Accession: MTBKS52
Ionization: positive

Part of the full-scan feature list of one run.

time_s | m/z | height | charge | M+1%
956 | 124.096 | 8.1e0 | - | -
957 | 588.499 | 4.4e1 | - | -
957 | 607.537 | 3.7e1 | - | -
957 | 617.543 | 3.1e1 | - | -
957 | 626.505 | 2.4e1 | - | -
957 | 726.612 | 2.1e1 | - | -
957 | 637.589 | 3.5e1 | - | -
957 | 551.491 | 2.9e1 | - | -
957 | 700.617 | 2.6e1 | - | -
957 | 558.456 | 2.4e1 | - | -
957 | 265.946 | 1.5e1 | - | -
958 | 536.472 | 5.0e1 | 1 | 53
958 | 616.533 | 4.3e1 | - | -
958 | 526.490 | 3.6e1 | - | -
958 | 670.578 | 3.4e1 | - | -
958 | 654.621 | 2.5e1 | - | -
958 | 265.954 | 2.5e1 | - | -
958 | 730.647 | 1.9e1 | - | -
958 | 544.441 | 1.6e1 | - | -
958 | 595.558 | 3.4e1 | - | -
958 | 629.521 | 2.7e1 | - | -
958 | 186.973 | 1.8e1 | - | -
959 | 636.578 | 5.5e1 | - | -
959 | 676.612 | 3.7e1 | - | -
959 | 436.334 | 2.4e1 | - | -
959 | 740.637 | 1.5e1 | - | -
959 | 678.641 | 3.5e1 | - | -
959 | 546.465 | 3.1e1 | - | -
959 | 813.444 | 2.9e1 | - | -
959 | 537.484 | 2.7e1 | - | -
959 | 525.486 | 2.1e1 | - | -
959 | 101.513 | 1.2e1 | - | -
959 | 138.984 | 1.1e1 | - | -
960 | 591.509 | 4.7e1 | - | -
960 | 141.988 | 4.4e1 | - | -
960 | 507.230 | 3.3e1 | - | -
960 | 686.585 | 2.9e1 | - | -
960 | 541.525 | 2.3e1 | - | -
960 | 939.517 | 1.6e1 | - | -
960 | 509.463 | 1.3e1 | - | -
960 | 545.459 | 1.1e1 | - | -
960 | 398.291 | 1.1e1 | - | -
960 | 705.643 | 2.3e1 | - | -
960 | 776.698 | 1.3e1 | - | -
961 | 285.292 | 3.3e1 | - | -
961 | 692.629 | 3.3e1 | - | -
961 | 496.451 | 2.9e1 | - | -
961 | 129.990 | 2.4e1 | - | -
961 | 485.307 | 2.1e1 | - | -
961 | 450.351 | 1.5e1 | - | -
961 | 729.629 | 1.0e1 | - | -
961 | 636.586 | 5.4e1 | - | -
961 | 660.583 | 4.6e1 | - | -
961 | 666.625 | 3.6e1 | - | -
961 | 655.554 | 2.1e1 | - | -
961 | 513.486 | 1.8e1 | - | -
962 | 621.560 | 4.2e1 | - | -
962 | 595.544 | 4.1e1 | - | -
962 | 617.379 | 3.1e1 | - | -
962 | 563.486 | 2.9e1 | - | -
962 | 507.428 | 1.0e1 | - | -
962 | 883.392 | 3.7e1 | - | -
962 | 626.522 | 3.5e1 | - | -
962 | 565.511 | 3.4e1 | - | -
962 | 718.654 | 3.1e1 | - | -
962 | 569.538 | 3.0e1 | - | -
962 | 656.556 | 2.9e1 | - | -
962 | 615.522 | 2.6e1 | - | -
962 | 601.368 | 2.6e1 | - | -
963 | 397.267 | 5.6e1 | - | -
963 | 688.614 | 4.7e1 | - | -
963 | 534.462 | 4.2e1 | - | -
963 | 567.534 | 3.0e1 | - | -
963 | 165.986 | 1.6e1 | - | -
963 | 136.024 | 1.6e1 | - | -
963 | 500.476 | 1.1e1 | - | -
964 | 676.628 | 4.8e1 | - | -
964 | 642.535 | 3.5e1 | - | -
964 | 675.586 | 2.6e1 | - | -
964 | 528.496 | 2.2e1 | - | -
964 | 659.561 | 2.2e1 | - | -
964 | 884.384 | 1.9e1 | - | -
964 | 430.883 | 1.7e1 | - | -
964 | 142.989 | 1.5e1 | - | -
964 | 536.483 | 4.6e1 | - | -
964 | 548.471 | 4.3e1 | - | -
964 | 652.608 | 4.2e1 | - | -
964 | 614.518 | 3.7e1 | - | -
964 | 413.244 | 3.2e1 | - | -
964 | 629.536 | 2.4e1 | - | -
964 | 748.718 | 1.2e1 | - | -
964 | 157.083 | 1.1e1 | - | -
965 | 552.501 | 5.6e1 | - | -
965 | 143.964 | 5.4e1 | - | -
965 | 605.529 | 4.2e1 | - | -
965 | 718.641 | 3.0e1 | - | -
965 | 436.352 | 1.3e1 | - | -
965 | 630.552 | 4.2e1 | - | -
965 | 635.577 | 3.7e1 | - | -
965 | 680.634 | 3.1e1 | - | -
965 | 740.628 | 1.8e1 | - | -
965 | 115.969 | 1.3e1 | - | -
965 | 835.345 | 1.1e1 | - | -
966 | 638.604 | 5.2e1 | - | -
966 | 678.626 | 3.9e1 | - | -
966 | 603.523 | 3.0e1 | - | -
966 | 752.639 | 2.1e1 | - | -
966 | 677.637 | 2.1e1 | - | -
966 | 927.174 | 1.5e1 | - | -
966 | 511.462 | 1.4e1 | - | -
966 | 562.488 | 5.5e1 | - | -
966 | 610.579 | 5.2e1 | - | -
966 | 625.571 | 2.4e1 | - | -
966 | 720.669 | 2.3e1 | - | -
967 | 441.279 | 4.9e1 | - | -
967 | 574.490 | 4.3e1 | - | -
967 | 663.613 | 3.3e1 | - | -
967 | 284.289 | 2.6e1 | - | -
967 | 525.481 | 2.1e1 | - | -
967 | 734.665 | 2.1e1 | - | -
967 | 644.559 | 4.7e1 | - | -
967 | 674.600 | 4.3e1 | - | -
967 | 588.498 | 4.2e1 | - | -
967 | 660.575 | 4.2e1 | 1 | 61
967 | 690.614 | 4.2e1 | - | -
967 | 539.504 | 3.2e1 | - | -
967 | 654.549 | 2.8e1 | - | -
967 | 484.450 | 2.4e1 | - | -
967 | 559.462 | 1.0e1 | - | -
967 | 171.143 | 9.1e0 | - | -
968 | 619.546 | 4.0e1 | - | -
968 | 861.396 | 3.4e1 | - | -
968 | 692.641 | 3.4e1 | - | -
968 | 512.483 | 3.3e1 | - | -
968 | 709.663 | 1.5e1 | - | -
968 | 742.650 | 1.4e1 | - | -
968 | 548.480 | 4.2e1 | - | -
968 | 186.981 | 2.1e1 | - | -
969 | 524.482 | 4.2e1 | - | -
969 | 556.526 | 2.9e1 | - | -
969 | 586.481 | 2.9e1 | - | -
969 | 229.134 | 2.0e1 | - | -
969 | 701.622 | 1.6e1 | - | -
969 | 217.097 | 1.3e1 | - | -
969 | 522.465 | 3.5e1 | - | -
969 | 508.451 | 3.2e1 | - | -
969 | 560.479 | 2.8e1 | - | -
970 | 662.607 | 5.1e1 | - | -
970 | 672.585 | 3.9e1 | - | -
970 | 223.981 | 1.5e1 | - | -
970 | 157.087 | 1.4e1 | - | -
970 | 646.570 | 5.0e1 | - | -
970 | 609.564 | 4.1e1 | - | -
970 | 569.545 | 3.1e1 | - | -
970 | 549.481 | 2.5e1 | - | -
970 | 496.445 | 2.5e1 | - | -
970 | 506.427 | 2.0e1 | - | -
970 | 511.475 | 1.8e1 | - | -
970 | 514.510 | 1.3e1 | - | -
971 | 631.543 | 3.1e1 | - | -
971 | 728.659 | 2.9e1 | - | -
971 | 498.462 | 2.7e1 | - | -
971 | 304.967 | 1.5e1 | - | -
971 | 170.096 | 1.5e1 | - | -
971 | 706.648 | 3.3e1 | - | -
972 | 581.534 | 4.4e1 | - | -
972 | 485.315 | 2.0e1 | - | -
972 | 102.135 | 2.0e1 | - | -
972 | 182.960 | 1.7e1 | - | -
972 | 243.883 | 1.6e1 | - | -
972 | 664.611 | 4.7e1 | - | -
972 | 143.963 | 3.6e1 | - | -
972 | 861.407 | 3.0e1 | - | -
972 | 584.560 | 2.9e1 | - | -
972 | 700.608 | 2.6e1 | - | -
972 | 537.479 | 2.2e1 | - | -
972 | 863.409 | 1.3e1 | - | -
972 | 795.312 | 1.0e1 | - | -
973 | 139.991 | 4.3e1 | - | -
973 | 617.527 | 3.5e1 | - | -
973 | 628.514 | 3.4e1 | - | -
973 | 560.471 | 3.0e1 | - | -
973 | 535.455 | 1.9e1 | - | -
973 | 570.435 | 1.4e1 | - | -
973 | 638.593 | 5.2e1 | - | -
973 | 596.556 | 4.9e1 | - | -
973 | 665.626 | 3.2e1 | - | -
973 | 556.545 | 2.8e1 | - | -
973 | 684.583 | 2.6e1 | - | -
973 | 559.450 | 2.0e1 | - | -
973 | 683.570 | 1.4e1 | - | -
974 | 441.283 | 3.7e1 | - | -
974 | 100.511 | 3.6e1 | - | -
974 | 522.465 | 3.4e1 | - | -
974 | 716.641 | 2.9e1 | - | -
974 | 182.188 | 2.2e1 | - | -
974 | 699.577 | 2.1e1 | - | -
974 | 690.632 | 4.5e1 | - | -
974 | 113.020 | 1.4e1 | - | -
974 | 501.310 | 1.0e1 | - | -
975 | 546.454 | 2.8e1 | - | -
975 | 525.484 | 2.0e1 | - | -
975 | 587.469 | 2.0e1 | - | -
975 | 157.086 | 1.3e1 | - | -
975 | 505.424 | 1.0e1 | - | -
975 | 692.635 | 4.7e1 | - | -
975 | 512.471 | 3.2e1 | - | -
975 | 615.516 | 2.8e1 | - | -
975 | 498.468 | 2.6e1 | - | -
975 | 129.989 | 2.5e1 | - | -
976 | 630.549 | 5.0e1 | - | -
976 | 666.617 | 4.7e1 | - | -
976 | 563.485 | 3.2e1 | - | -
976 | 677.606 | 3.1e1 | - | -
976 | 229.132 | 2.7e1 | - | -
976 | 124.084 | 1.2e1 | - | -
976 | 540.503 | 4.5e1 | - | -
976 | 605.525 | 4.2e1 | - | -
976 | 597.566 | 3.2e1 | - | -
976 | 645.562 | 3.1e1 | - | -
976 | 670.564 | 2.5e1 | - | -
976 | 140.996 | 2.4e1 | - | -
976 | 532.450 | 2.3e1 | - | -
976 | 397.269 | 2.0e1 | - | -
976 | 627.511 | 2.0e1 | - | -
977 | 538.497 | 5.2e1 | - | -
977 | 581.535 | 4.7e1 | - | -
977 | 591.513 | 3.9e1 | - | -
977 | 537.481 | 2.8e1 | - | -
977 | 754.661 | 1.4e1 | - | -
977 | 226.946 | 4.6e1 | - | -
977 | 555.520 | 2.9e1 | - | -
977 | 601.503 | 2.9e1 | - | -
977 | 549.476 | 2.2e1 | - | -
977 | 573.470 | 2.1e1 | - | -
977 | 124.089 | 1.5e1 | - | -
978 | 646.578 | 5.6e1 | - | -
978 | 413.246 | 3.8e1 | - | -
978 | 631.534 | 3.7e1 | - | -
978 | 686.610 | 3.6e1 | - | -
978 | 649.578 | 3.2e1 | - | -
978 | 158.964 | 3.0e1 | - | -
978 | 700.627 | 2.6e1 | - | -
978 | 559.464 | 1.7e1 | - | -
978 | 602.511 | 5.1e1 | - | -
978 | 647.578 | 3.8e1 | - | -
978 | 708.640 | 3.3e1 | - | -
978 | 694.659 | 2.7e1 | - | -
978 | 696.589 | 2.2e1 | - | -
978 | 113.018 | 1.5e1 | - | -
978 | 105.960 | 1.4e1 | - | -
979 | 671.567 | 2.3e1 | - | -
979 | 362.911 | 1.3e1 | - | -
979 | 250.174 | 1.2e1 | - | -
979 | 635.574 | 4.1e1 | - | -
979 | 553.503 | 3.8e1 | - | -
979 | 533.436 | 2.0e1 | - | -
980 | 143.959 | 3.2e1 | - | -
980 | 494.422 | 3.0e1 | - | -
980 | 678.631 | 4.6e1 | - | -
980 | 674.589 | 4.3e1 | - | -
980 | 690.607 | 3.8e1 | - | -
980 | 146.982 | 3.3e1 | - | -
980 | 706.653 | 2.9e1 | - | -
980 | 542.519 | 2.3e1 | - | -
980 | 430.880 | 1.9e1 | - | -
980 | 527.511 | 1.6e1 | - | -
980 | 518.431 | 1.5e1 | - | -
980 | 559.342 | 1.3e1 | - | -
980 | 223.980 | 1.1e1 | - | -
981 | 605.536 | 3.7e1 | - | -
981 | 670.575 | 3.3e1 | - | -
981 | 338.331 | 2.2e1 | - | -
981 | 664.615 | 5.0e1 | - | -
981 | 588.499 | 5.0e1 | - | -
981 | 658.573 | 4.0e1 | - | -
981 | 574.486 | 3.8e1 | - | -
981 | 551.486 | 3.6e1 | - | -
981 | 666.620 | 3.5e1 | - | -
981 | 714.611 | 2.8e1 | - | -
981 | 573.460 | 2.1e1 | - | -
981 | 243.882 | 2.0e1 | - | -
981 | 721.502 | 1.8e1 | - | -
982 | 112.020 | 4.4e1 | - | -
982 | 656.558 | 3.7e1 | - | -
982 | 629.524 | 3.0e1 | - | -
982 | 184.983 | 3.0e1 | - | -
982 | 673.591 | 2.7e1 | - | -
982 | 705.643 | 2.4e1 | - | -
982 | 611.558 | 2.2e1 | - | -
982 | 186.985 | 1.5e1 | - | -
982 | 616.523 | 5.0e1 | - | -
982 | 265.950 | 3.9e1 | - | -
982 | 688.607 | 3.6e1 | - | -
982 | 614.509 | 3.5e1 | - | -
982 | 498.460 | 2.5e1 | - | -
982 | 102.092 | 1.7e1 | - | -
982 | 521.455 | 1.1e1 | - | -
982 | 754.638 | 9.7e0 | - | -
983 | 678.620 | 4.3e1 | - | -
983 | 567.516 | 3.6e1 | - | -
983 | 549.467 | 2.9e1 | - | -
983 | 545.432 | 1.8e1 | - | -
983 | 618.550 | 5.3e1 | - | -
983 | 652.607 | 4.7e1 | - | -
983 | 630.550 | 4.3e1 | - | -
983 | 665.622 | 3.4e1 | - | -
983 | 555.521 | 3.1e1 | - | -
983 | 186.148 | 1.5e1 | - | -
984 | 621.557 | 4.6e1 | - | -
984 | 542.518 | 2.3e1 | - | -
984 | 728.657 | 1.5e1 | - | -
984 | 550.485 | 4.7e1 | - | -
984 | 565.496 | 3.5e1 | - | -
985 | 672.588 | 4.8e1 | - | -
985 | 537.471 | 3.2e1 | - | -
985 | 215.123 | 2.9e1 | - | -
985 | 681.643 | 2.1e1 | - | -
985 | 515.321 | 2.1e1 | - | -
985 | 443.303 | 2.1e1 | - | -
985 | 471.296 | 1.7e1 | - | -
985 | 500.480 | 1.5e1 | - | -
985 | 520.454 | 3.3e1 | - | -
985 | 657.564 | 2.8e1 | - | -
985 | 112.092 | 2.0e1 | - | -
986 | 582.545 | 4.9e1 | - | -
986 | 581.526 | 4.1e1 | - | -
986 | 658.558 | 3.9e1 | - | -
986 | 526.488 | 3.8e1 | - | -
986 | 670.565 | 3.3e1 | - | -
986 | 139.990 | 2.8e1 | - | -
986 | 140.996 | 2.1e1 | - | -
986 | 525.482 | 2.0e1 | - | -
986 | 748.662 | 1.5e1 | - | -
986 | 646.575 | 5.3e1 | - | -
986 | 662.595 | 5.2e1 | - | -
986 | 595.549 | 4.5e1 | - | -
986 | 540.498 | 4.3e1 | - | -
986 | 547.459 | 2.0e1 | - | -
987 | 618.539 | 5.6e1 | - | -
987 | 562.497 | 4.9e1 | - | -
987 | 602.506 | 4.3e1 | - | -
987 | 441.278 | 4.3e1 | - | -
987 | 637.578 | 3.3e1 | - | -
987 | 652.618 | 4.4e1 | - | -
987 | 548.482 | 4.1e1 | - | -
987 | 573.464 | 2.3e1 | - | -
988 | 607.543 | 4.0e1 | - | -
988 | 628.519 | 3.9e1 | - | -
988 | 603.501 | 3.6e1 | - | -
988 | 591.512 | 3.3e1 | - | -
988 | 587.467 | 2.7e1 | - | -
988 | 508.443 | 2.5e1 | - | -
988 | 532.439 | 2.2e1 | - | -
988 | 511.474 | 1.8e1 | - | -
988 | 217.102 | 1.8e1 | - | -
988 | 182.961 | 1.2e1 | - | -
988 | 157.084 | 1.1e1 | - | -
988 | 575.482 | 3.0e1 | - | -
988 | 695.650 | 2.1e1 | - | -
989 | 496.450 | 2.5e1 | - | -
989 | 663.417 | 1.3e1 | - | -
989 | 614.496 | 3.8e1 | - | -
989 | 647.570 | 3.7e1 | - | -
989 | 534.465 | 3.5e1 | - | -
989 | 597.554 | 3.5e1 | - | -
989 | 615.503 | 2.7e1 | - | -
989 | 397.270 | 2.0e1 | - | -
989 | 143.963 | 1.9e1 | - | -
989 | 112.095 | 1.8e1 | - | -
989 | 385.265 | 1.4e1 | - | -
990 | 610.563 | 5.4e1 | - | -
990 | 658.578 | 3.9e1 | - | -
990 | 691.610 | 3.3e1 | - | -
990 | 600.499 | 3.2e1 | - | -
990 | 525.477 | 2.5e1 | - | -
990 | 443.301 | 2.5e1 | - | -
990 | 480.405 | 1.8e1 | - | -
990 | 649.575 | 4.4e1 | - | -
990 | 524.476 | 4.3e1 | - | -
990 | 215.118 | 3.2e1 | - | -
990 | 682.583 | 3.1e1 | - | -
990 | 229.139 | 3.0e1 | - | -
990 | 721.538 | 3.0e1 | - | -
990 | 670.552 | 2.9e1 | - | -
990 | 523.453 | 2.4e1 | - | -
990 | 539.499 | 2.2e1 | - | -
990 | 471.304 | 2.1e1 | - | -
990 | 149.026 | 9.1e0 | - | -
991 | 579.515 | 4.1e1 | - | -
991 | 273.159 | 3.9e1 | - | -
991 | 760.646 | 1.7e1 | - | -
991 | 624.587 | 5.0e1 | - | -
991 | 567.521 | 4.3e1 | - | -
991 | 553.508 | 3.5e1 | - | -
991 | 512.478 | 3.2e1 | - | -
991 | 813.432 | 3.1e1 | - | -
991 | 338.323 | 2.6e1 | - | -
991 | 103.961 | 2.6e1 | - | -
991 | 555.526 | 1.9e1 | - | -
